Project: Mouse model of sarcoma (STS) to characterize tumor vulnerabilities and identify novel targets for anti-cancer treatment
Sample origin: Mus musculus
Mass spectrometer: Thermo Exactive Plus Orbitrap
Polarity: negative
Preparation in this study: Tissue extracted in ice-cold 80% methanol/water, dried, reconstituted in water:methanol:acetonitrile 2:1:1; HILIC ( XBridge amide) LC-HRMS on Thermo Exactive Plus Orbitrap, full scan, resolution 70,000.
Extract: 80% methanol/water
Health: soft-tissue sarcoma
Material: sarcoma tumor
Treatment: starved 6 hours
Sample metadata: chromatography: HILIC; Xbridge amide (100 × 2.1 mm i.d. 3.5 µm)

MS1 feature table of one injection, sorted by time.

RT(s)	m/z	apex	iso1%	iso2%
449	159.066	2.1e4	-	-
449	175.061	1.8e4	-	-
449	151.026	1.8e4	-	-
449	247.014	1.8e4	-	-
449	227.104	1.8e4	-	-
449	258.171	1.7e4	-	-
449	158.989	1.6e4	-	-
449	241.217	1.6e4	-	-
449	236.971	1.1e4	-	-
450	129.019	2.6e5	-	-
450	188.056	2.3e5	7	-
450	103.040	9.0e4	-	-
450	236.078	8.8e4	-	-
450	403.556	6.7e4	24	-
450	605.175	6.1e4	-	-
450	538.215	5.5e4	-	-
450	153.017	5.1e4	-	-
450	279.099	4.9e4	-	-
450	306.156	4.2e4	-	-
450	416.143	3.9e4	-	-
450	217.012	2.9e4	-	-
450	424.115	2.8e4	-	-
450	179.063	2.5e4	-	-
450	203.056	2.4e4	-	-
450	337.046	2.3e4	-	-
450	143.071	2.2e4	-	-
450	317.126	2.1e4	-	-
450	234.976	2.0e4	-	-
450	150.042	1.9e4	-	-
450	162.956	1.4e4	-	-
450	323.066	1.2e4	-	-
450	213.026	9.4e3	-	-
452	231.062	3.0e5	-	-
452	130.051	2.2e5	-	-
452	429.076	1.7e5	-	-
452	572.081	1.7e5	-	-
452	391.572	1.5e5	-	-
452	784.154	8.6e4	-	-
452	257.078	8.0e4	-	-
452	321.050	6.6e4	-	-
452	337.078	6.6e4	-	-
452	114.020	6.0e4	-	-
452	300.076	4.1e4	-	-
452	156.030	3.9e4	-	-
452	277.087	3.4e4	-	-
452	299.162	2.6e4	-	-
452	302.100	2.1e4	-	-
452	261.060	1.8e4	-	-
452	333.025	1.7e4	-	-
452	138.020	1.0e4	-	-
453	130.087	2.0e5	-	-
453	379.069	2.0e5	-	-
453	324.051	1.7e5	-	-
453	331.556	1.1e5	-	-
453	261.073	1.0e5	-	-
453	382.551	8.6e4	24	-
453	360.035	7.9e4	-	-
453	286.051	7.5e4	33	-
453	120.012	7.1e4	-	-
453	282.120	6.5e4	-	-
453	215.005	6.0e4	-	-
453	260.071	5.9e4	-	-
453	258.073	5.6e4	-	-
453	413.081	5.2e4	-	-
453	335.067	5.1e4	-	-
453	378.073	4.7e4	-	-
453	243.062	4.2e4	-	-
453	342.077	3.9e4	-	-
453	455.097	3.2e4	-	-
453	382.022	3.0e4	-	-
453	226.083	2.8e4	-	-
453	322.069	2.3e4	-	-
453	240.063	1.7e4	-	-
453	373.173	1.7e4	-	-
453	260.045	1.7e4	-	-
453	284.053	1.4e4	-	-
453	279.233	1.3e4	-	-
453	158.046	1.2e4	-	-
454	192.991	3.5e5	6	-
454	228.081	1.4e5	-	-
454	159.015	1.2e5	11	11
454	386.034	1.1e5	-	-
454	230.982	9.5e4	-	-
454	258.010	7.6e4	-	-
454	353.030	6.8e4	-	-
454	309.110	6.6e4	-	-
454	138.971	6.2e4	-	-
454	538.707	5.1e4	-	-
454	202.083	4.5e4	-	-
454	377.060	3.3e4	-	-
454	284.268	3.2e4	-	-
454	302.136	2.3e4	-	-
454	362.103	1.9e4	-	-
454	332.147	1.8e4	-	-
454	157.087	1.7e4	-	-
455	580.048	2.0e5	12	-
455	152.002	1.9e5	-	-
455	245.114	8.2e4	-	-
455	360.105	6.2e4	-	-
455	574.059	3.8e4	-	-
455	129.092	3.7e4	-	-
455	288.056	3.4e4	-	-
455	185.112	3.1e4	-	-
455	150.980	2.8e4	-	-
455	132.067	2.2e4	-	-
455	185.155	1.8e4	-	-
455	131.046	1.8e4	-	-
455	265.075	1.8e4	-	-
456	213.017	2.7e5	-	-
456	253.050	2.6e5	-	-
456	475.098	2.4e5	-	-
456	471.071	1.8e5	-	-
456	563.125	1.7e5	-	-
456	693.122	1.6e5	-	-
456	426.022	1.6e5	-	-
456	428.059	1.4e5	-	-
456	296.021	1.4e5	-	-
456	278.529	1.4e5	-	-
456	253.009	1.4e5	-	-
456	281.058	1.0e5	-	-
456	498.042	1.0e5	-	-
456	368.038	9.9e4	-	-
456	429.021	9.6e4	-	-
456	378.098	6.7e4	-	-
456	268.974	6.3e4	-	-
456	250.973	5.2e4	-	-
456	341.109	4.7e4	-	-
456	212.981	4.0e4	-	-
456	528.054	2.7e4	-	-
456	145.062	1.9e4	-	-
458	303.012	2.6e5	-	-
458	365.049	2.4e5	-	-
458	249.055	2.3e5	-	-
458	305.028	2.1e5	-	-
458	427.006	1.7e5	-	-
458	253.093	1.6e5	-	-
458	367.065	1.3e5	-	-
458	272.000	1.1e5	-	-
458	336.051	1.1e5	-	-
458	546.064	8.7e4	-	-
458	271.057	8.2e4	-	-
458	362.987	7.8e4	-	-
458	359.015	7.7e4	-	-
458	294.006	7.1e4	-	-
458	166.984	7.1e4	-	-
458	396.995	6.0e4	-	-
458	152.996	5.9e4	-	-
458	175.072	5.9e4	-	-
458	116.934	2.7e4	-	-
459	244.014	3.4e5	-	-
459	318.059	3.1e5	-	-
459	289.068	1.8e5	-	-
459	327.130	1.7e5	-	-
459	119.017	1.6e5	-	-
459	193.035	1.5e5	-	-
459	111.020	1.2e5	-	-
459	248.957	9.4e4	-	-
459	352.046	7.5e4	-	-
459	332.527	7.0e4	-	-
459	116.035	2.8e4	-	-
460	288.120	2.5e5	-	-
460	282.558	2.4e5	-	-
460	254.078	1.9e5	-	-
460	536.095	1.8e5	-	-
461	308.978	3.3e5	-	-
461	535.049	2.9e5	-	-
461	384.994	2.3e5	-	-
461	481.062	1.4e5	-	-
461	227.202	1.1e5	-	-
461	115.006	2.9e4	-	-
462	354.985	3.1e5	-	-
462	505.038	2.8e5	-	-
462	566.125	2.8e5	-	-
462	564.977	2.2e5	-	-
462	401.025	2.0e5	-	-
462	280.023	1.1e5	-	-
462	268.070	6.6e4	-	-
463	111.256	2.9e5	-	-
463	313.044	2.7e5	-	-
463	282.963	2.2e5	-	-
463	187.109	1.0e5	-	-
463	288.051	1.0e5	-	-
463	297.082	4.8e4	-	-
464	282.021	3.4e5	-	-
466	131.059	3.3e5	-	-
466	231.099	3.2e5	-	-
466	271.022	3.1e5	-	-
466	925.695	2.7e5	70	-
466	275.089	2.5e5	-	-
466	363.036	2.4e5	-	-
466	974.684	2.1e5	-	-
466	230.007	2.0e5	-	-
466	114.020	1.6e5	-	-
466	361.019	1.5e5	-	-
466	582.119	9.9e4	-	-
466	284.979	9.9e4	-	-
466	142.051	7.8e4	-	-
466	113.049	6.7e4	-	-
467	294.927	2.9e5	-	-
467	882.091	2.7e5	-	-
